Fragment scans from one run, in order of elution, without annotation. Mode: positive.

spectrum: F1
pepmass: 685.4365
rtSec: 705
mass/charge	rel_int
685.4357	100

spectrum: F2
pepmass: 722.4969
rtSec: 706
mass/charge	rel_int
495.2654	9
551.3290	12
552.3328	4
607.3900	12
608.3958	6
663.4539	9
685.4357	100
686.4390	25

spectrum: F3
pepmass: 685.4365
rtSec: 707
mass/charge	rel_int
685.4365	100

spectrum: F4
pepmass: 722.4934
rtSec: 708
mass/charge	rel_int
495.2670	13
551.3287	15
552.3331	5
607.3916	15
608.3941	5
663.4537	11
664.4584	6
685.4365	100
686.4395	25

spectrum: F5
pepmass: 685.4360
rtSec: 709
mass/charge	rel_int
685.4363	100

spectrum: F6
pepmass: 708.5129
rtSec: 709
mass/charge	rel_int
439.2037	13
495.2664	64
496.2716	25
551.3292	86
552.3344	37
553.3347	6
607.3897	100
608.3939	38
609.3906	10
663.4567	82
664.4587	31
665.4650	11
687.4780	7
705.5351	5

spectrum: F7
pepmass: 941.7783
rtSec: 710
mass/charge	rel_int
339.2516	6
603.5351	3
659.5160	10
660.5258	3
881.7565	3
937.7729	2
938.7455	2
939.7557	3
941.7788	100

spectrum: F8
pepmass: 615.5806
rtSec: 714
mass/charge	rel_int
613.5465	3
615.5802	100

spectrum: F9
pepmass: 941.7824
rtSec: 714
mass/charge	rel_int
339.2531	9
603.5383	3
659.5259	8
660.5290	4
937.7624	3
938.7444	3
939.7582	3
941.7775	100

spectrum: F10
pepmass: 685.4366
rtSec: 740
mass/charge	rel_int
115.9645	3
685.4349	100

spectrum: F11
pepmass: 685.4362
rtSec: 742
mass/charge	rel_int
683.6247	4
685.4340	100

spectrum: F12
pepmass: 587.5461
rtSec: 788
mass/charge	rel_int
365.1071	5
587.5477	100

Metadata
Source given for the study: food metagenome
Acquired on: maXis
Method: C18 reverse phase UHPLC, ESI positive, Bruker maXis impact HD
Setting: liquid
Food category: beverage_nonalcoholic
Extract: ethanol-water (9:1)
Material: beverage
Data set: GFOP - Food - Beverage - Data set 1
Repository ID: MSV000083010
